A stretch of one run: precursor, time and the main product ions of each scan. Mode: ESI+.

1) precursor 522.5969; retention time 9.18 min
522.5944:100 521.0474:9 520.4136:6 518.2878:10 504.3320:5 488.4513:4 477.8428:7 465.5354:7 427.8676:5 404.3324:7 383.2625:7 353.1441:5 282.3138:6 282.2871:8 278.1280:6 276.8862:9 255.2800:7 250.1453:6 229.1219:4 209.1248:5 190.9981:6 184.0699:6 166.0845:5 157.1302:10 143.0752:7 138.1332:7 125.0583:5 102.1222:8

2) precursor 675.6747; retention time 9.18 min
618.3915:9 339.3414:40 338.3398:100 322.3154:7 321.3141:13 313.2723:12 311.2531:8 303.3017:9 286.2451:8 252.1424:10 240.2335:7 236.2386:7 207.2090:7 205.2024:7 191.1795:7 184.0725:55 183.1739:9 171.1588:7 170.1601:7 161.9227:7 151.1480:8 149.1296:9 137.1343:12 125.1005:7 121.1068:7 112.0836:7 111.1240:7 73.9937:8

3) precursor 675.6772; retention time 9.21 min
659.6447:12 617.4031:12 537.5494:17 341.3030:12 338.3352:30 321.3127:17 314.8245:13 311.2561:22 303.3051:12 297.0839:12 281.2095:14 267.1304:12 265.2636:19 254.2363:14 253.1060:12 251.1838:13 241.2781:18 239.1216:15 237.2319:12 236.2320:25 195.1160:13 185.0782:12 184.0701:100 167.1056:16 155.1730:12 129.1297:12 109.1071:12 94.0762:13

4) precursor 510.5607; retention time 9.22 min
510.5566:100 508.5459:10 507.1663:11 493.5607:12 467.9188:11 422.4821:14 412.3134:9 406.2973:15 388.3616:10 357.3214:10 352.3004:13 309.1578:12 287.2718:19 286.3124:12 283.3301:13 257.2689:11 255.2833:9 254.2770:10 239.1401:11 226.2427:10 222.2422:15 198.1458:13 197.2235:12 151.0925:12 136.0897:12 134.0707:12 131.9891:15 122.0778:12

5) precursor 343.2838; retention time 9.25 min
341.3570:16 328.1748:11 299.2530:10 295.1443:12 291.2031:9 284.2970:13 283.1326:12 271.0888:10 266.2797:16 265.2688:16 264.2659:96 253.1597:8 225.1496:10 225.1028:17 223.2151:8 203.1007:9 185.0786:19 184.0720:100 179.1102:14 165.1281:11 151.1119:9 136.1198:10 135.1152:15 135.0066:8 127.1362:14 125.0027:8 104.0351:10 98.9930:11

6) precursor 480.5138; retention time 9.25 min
480.5126:100 468.9682:3 466.5393:3 464.5535:4 464.5102:5 421.2570:3 413.2663:4 381.1871:4 374.3335:3 371.2401:3 340.2885:5 309.2975:3 298.1262:3 284.2910:3 284.1268:4 282.3137:4 258.2792:6 257.3006:3 256.2630:8 255.1688:5 254.2816:12 233.1562:4 230.2498:5 226.2545:4 204.1871:5 200.8690:3 185.0051:3 135.1152:3

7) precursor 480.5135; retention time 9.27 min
480.5127:100 477.0180:4 464.5107:8 415.3988:4 373.0964:4 316.8593:4 313.8167:4 286.3271:4 285.2975:4 284.2878:4 283.2599:3 258.2842:7 257.2600:3 228.2298:7 226.2504:5 220.1167:4 215.1698:5 209.0747:3 207.1032:4 184.0709:5 151.1487:9 151.1096:4 121.0981:4 120.0831:4 117.0875:4 107.0829:3 103.0946:3 95.0871:4

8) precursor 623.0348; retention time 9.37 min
623.0295:87 620.4923:82 598.2961:34 580.2311:35 558.0955:35 540.0350:38 538.0030:37 510.2462:55 495.9969:62 415.9702:41 413.9658:46 393.9715:33 341.3213:50 329.1082:46 283.0391:44 282.3138:65 268.9854:54 239.1185:39 214.9977:45 206.0861:34 193.0502:34 191.1053:38 184.0897:43 184.0682:37 177.0334:40 126.0583:44 125.0072:58 104.1082:100

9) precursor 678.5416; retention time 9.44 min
676.5536:7 537.5175:11 536.4924:8 526.5800:9 522.3873:8 519.3569:6 442.3340:10 422.3640:6 378.2826:9 363.3400:9 355.2806:10 349.3372:7 345.2070:11 315.2906:9 314.2538:9 313.2736:7 285.2407:7 279.2632:8 264.2568:8 261.2602:7 185.0783:8 184.0724:100 170.1982:8 167.8132:9 149.0667:9 143.8589:8 109.1010:9 93.0688:12

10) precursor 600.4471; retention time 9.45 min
491.2939:8 347.2561:8 339.0084:9 333.3158:10 311.2890:10 306.2502:9 288.9590:9 282.1389:8 281.1360:15 265.1494:8 264.1275:8 263.1219:9 243.0948:11 227.0838:9 226.0739:9 225.1374:10 225.0728:100 209.0790:8 207.0625:10 197.1176:8 189.0748:10 184.0684:8 179.0699:22 161.1725:8 152.0788:9 135.0807:10 124.0868:9 113.1320:10

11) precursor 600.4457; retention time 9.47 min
598.8997:8 482.5303:9 474.2914:9 313.2678:9 311.2993:10 309.2245:11 299.1452:11 297.0944:9 284.2947:10 280.2771:9 265.1342:8 263.2269:8 243.0848:9 226.0776:16 225.0740:100 207.0649:53 197.0815:10 185.0702:8 179.0720:9 172.1277:14 164.0824:8 162.0594:14 139.1490:8 133.0623:8 124.0867:8 123.1034:9 105.0738:12 88.8607:11

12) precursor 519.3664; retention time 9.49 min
519.3636:100 517.4013:18 480.5235:17 472.3493:12 459.3885:13 408.3272:12 408.2406:35 407.2398:9 405.3242:21 403.2699:17 387.3007:13 296.1527:15 295.1103:12 279.1499:14 270.3073:9 265.2753:17 248.2062:24 239.1308:11 237.2227:11 219.1034:15 161.0992:17 153.0509:17 133.1012:12 101.0604:21 98.0756:24

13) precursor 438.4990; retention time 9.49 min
438.5006:100 431.4771:4 406.3975:8 389.3375:4 385.6790:10 377.8918:9 374.6991:7 348.2158:9 317.2380:6 302.1727:4 244.2606:7 243.1806:8 242.2826:7 214.2581:8 203.1801:7 198.2185:7 181.0201:8 155.1358:6 149.1320:9 133.1012:5 123.1187:9 121.0981:5 97.1017:6 49.0096:10

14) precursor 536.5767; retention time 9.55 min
536.5768:100 534.6288:5 533.4208:7 528.7986:7 524.7793:6 506.5352:7 492.5191:6 477.3870:5 476.4190:6 443.4086:5 410.4307:5 394.4097:6 354.3667:6 352.3975:5 339.1508:7 333.2719:5 326.3375:5 284.2912:9 282.3306:7 270.3139:8 269.2985:6 264.2630:8 256.2846:6 195.0966:5 170.0943:5 163.0680:6 150.1387:8 124.0844:6

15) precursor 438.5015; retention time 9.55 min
438.5033:100 432.6712:6 428.9662:6 400.1863:6 398.7203:5 365.2252:5 365.1986:5 354.1946:4 349.2143:9 343.1600:9 338.0974:5 305.2697:6 284.2878:5 242.2879:14 237.1493:5 214.2523:6 193.0778:8 193.0419:10 181.0763:8 137.0933:9 137.0467:8 102.0559:6 95.0852:10

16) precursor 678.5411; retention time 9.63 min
607.3885:12 570.9273:10 538.5123:10 524.5699:9 413.3757:14 396.3266:13 393.2342:11 364.2648:9 339.3010:8 335.1871:8 320.1407:14 314.2738:11 313.2641:13 311.1427:10 287.2617:11 286.9653:8 284.1739:11 282.2739:13 280.2737:9 266.2799:10 264.2662:9 228.1422:20 185.0799:24 184.0726:100 180.0426:11 169.1960:12 138.0608:14 105.0350:9

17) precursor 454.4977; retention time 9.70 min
454.4962:100 437.4814:8 436.4876:16 400.3222:7 371.4287:10 350.2074:7 300.3240:6 286.3141:7 284.0504:7 281.1466:9 259.2873:7 258.2726:10 254.2823:15 240.2683:7 233.1142:10 230.2442:11 228.2296:7 228.1366:7 226.2557:13 211.0786:6 211.0555:10 198.2195:7 197.1485:7 184.0874:8 170.1880:8 133.0945:8 126.1210:7 121.1005:7

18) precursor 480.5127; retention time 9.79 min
480.5118:100 465.5484:3 465.5055:4 456.3857:4 447.3561:4 431.3451:4 387.2812:3 347.1558:3 341.8284:3 339.2900:7 335.3217:3 288.8405:4 282.3119:18 277.1278:3 270.2813:4 268.2970:4 257.2657:6 256.2586:9 245.1406:4 230.2487:7 228.2315:5 179.0997:4 175.1371:4 163.0680:3 138.1472:3 121.1112:3 97.1037:4 76.0145:3

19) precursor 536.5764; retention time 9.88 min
536.5759:100 494.9534:4 492.5485:4 486.6833:5 464.5331:4 380.3345:4 312.3329:5 297.1255:4 296.3214:4 294.1998:4 288.7430:4 282.3125:6 280.2567:5 278.2577:4 273.2603:4 271.1286:4 264.2659:4 256.9887:4 256.2596:4 254.2858:7 253.8216:5 226.2497:4 192.1044:4 172.0835:5 150.0950:4 146.0582:5 135.1201:5 125.0674:4

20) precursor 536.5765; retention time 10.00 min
536.5752:100 532.8651:4 526.2006:4 494.5562:4 493.4048:4 492.5448:8 482.5290:6 475.2697:4 441.4098:4 422.4818:4 418.1214:4 381.3462:5 380.3317:8 369.1405:4 363.3091:4 292.1197:4 284.2874:5 283.3166:4 282.3110:8 267.1237:4 264.2499:4 255.2901:8 254.1506:4 191.1409:4 153.1615:5 137.0932:4 132.1078:4 126.0203:5

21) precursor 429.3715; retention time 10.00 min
429.3727:22 383.2156:15 289.2166:17 257.2368:15 223.1349:16 221.1145:18 220.1372:14 219.1339:16 205.1207:37 204.1161:14 201.1282:17 191.1071:45 184.0744:17 179.1065:27 178.1019:17 177.1270:14 177.0886:28 173.1048:13 167.0666:56 166.0930:47 165.1355:15 165.0897:100 164.1102:23 163.1092:48 159.1097:20 149.0949:21 137.1328:23 134.1120:13

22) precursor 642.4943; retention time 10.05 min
639.4032:9 415.2328:10 407.3092:9 391.3081:10 383.1964:9 342.1960:10 327.1417:17 310.1303:13 309.1310:30 281.1362:10 264.2665:22 254.0751:18 253.0687:100 252.2656:10 249.1466:9 235.0595:20 231.1121:11 213.0752:32 211.0609:15 209.0786:32 207.0662:20 192.1427:12 191.0715:18 181.0490:52 163.0786:22 153.0534:10 137.0119:12 94.8857:10

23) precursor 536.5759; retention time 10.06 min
536.5746:100 520.5764:6 492.5524:7 464.5081:4 438.5122:3 431.6834:3 425.4738:3 340.3451:3 322.3887:4 296.3306:3 295.1444:3 285.2437:3 284.2962:3 283.3102:3 282.3134:9 270.3181:4 255.2912:5 254.2794:10 253.8370:3 251.1334:4 250.1169:3 249.2281:3 237.1094:3 235.1119:4 190.1557:3 173.0938:4 139.0715:3 135.1060:4

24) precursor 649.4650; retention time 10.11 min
649.4632:100 647.4528:43 647.3536:11 605.3920:10 589.4474:16 537.3334:16 536.3727:15 535.3301:11 523.5966:11 480.6547:10 455.3420:13 282.2727:17 280.2672:11 278.2112:14 269.2466:14 264.2685:40 262.2514:11 220.7662:11 219.2125:12 213.0721:48 211.0655:10 195.0634:10 157.0806:12 141.1020:10 140.1427:13 131.0523:13 123.1122:11 104.1083:11

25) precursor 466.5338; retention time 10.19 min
466.5320:100 464.4380:5 388.4006:5 381.3269:6 363.3167:6 348.3566:6 333.1665:6 321.1730:5 298.1365:6 287.1656:10 271.0136:5 267.2960:6 257.2018:6 242.2774:8 241.2008:5 240.2632:6 235.1271:5 225.0989:5 223.0874:7 212.2411:7 195.0937:5 183.0582:5 176.1512:6 163.9041:7 155.9315:6 147.0952:6 137.0769:5 135.1198:6

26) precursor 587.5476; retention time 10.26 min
587.5497:100 585.6345:10 585.4969:9 585.4036:10 569.5453:11 540.4628:10 531.4388:9 524.4965:9 460.3941:11 451.2698:9 435.3791:14 431.3734:13 378.2200:13 349.2177:10 331.2064:11 313.1195:9 309.1680:13 283.1626:9 267.0847:11 264.2627:11 264.1593:10 261.2565:14 142.1212:9 137.1304:9 136.0224:11 132.1004:12 125.0849:9 124.0843:12

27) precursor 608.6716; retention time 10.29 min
608.6755:19 593.9921:13 569.3712:12 547.2783:14 538.6586:13 520.5841:15 500.4210:12 498.4176:16 495.2762:11 436.3221:12 336.2946:11 313.1765:12 311.3114:12 299.3051:12 296.3310:12 283.3179:20 282.3133:100 269.1455:20 268.2967:39 255.2867:14 238.1792:12 227.2516:11 227.1994:12 227.1767:15 226.2489:21 202.0995:16 198.2159:12 122.1021:11

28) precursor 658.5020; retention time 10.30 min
658.5020:50 656.6331:9 656.4837:16 653.3199:10 601.4446:11 549.3382:12 530.4689:8 408.3076:9 355.2132:12 347.2635:9 337.1999:37 327.6894:9 322.0431:9 288.2331:8 265.1785:8 265.1203:9 251.1211:12 243.0878:19 226.0794:18 225.0734:100 221.1267:10 207.0660:13 177.1633:9 166.0975:10 162.0671:9 118.0748:8 115.0789:9 111.0194:10

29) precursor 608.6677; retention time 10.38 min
606.3648:9 538.6062:15 523.5959:10 520.5790:16 499.0827:11 435.3918:10 425.2525:9 344.3946:10 338.2362:11 312.3218:13 298.1778:12 296.3325:9 283.3141:10 282.3149:100 282.2771:11 281.2927:10 268.2958:19 227.2003:13 217.1160:9 214.0922:9 199.1290:10 195.1021:9 165.1125:12 163.0578:12 136.1221:10 135.0968:9 103.8872:14 51.0789:12

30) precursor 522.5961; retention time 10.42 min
522.5947:100 520.7661:3 520.3042:3 506.5699:4 493.5513:3 481.2563:3 475.5435:3 473.4305:3 465.2358:3 418.2156:2 373.2926:3 352.1777:3 349.3707:3 342.7039:2 271.3176:3 270.2895:3 269.3040:3 268.3373:3 264.2632:2 254.2799:4 252.3132:3 242.2829:2 226.2549:3 195.1329:2 178.0719:3 177.0866:3 155.1063:2 124.0963:3

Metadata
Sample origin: Homo sapiens
Instrument: maXis
Preparation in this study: Sputum metabolites extracted with ethyl acetate and methanol; LC-MS/MS on a maXis qTOF; molecular networking in GNPS.
Sample: clinical group: cystic fibrosis; material: sputum
Data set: Rapid Response CF94
Keywords: Cystic Fibrosis
MassIVE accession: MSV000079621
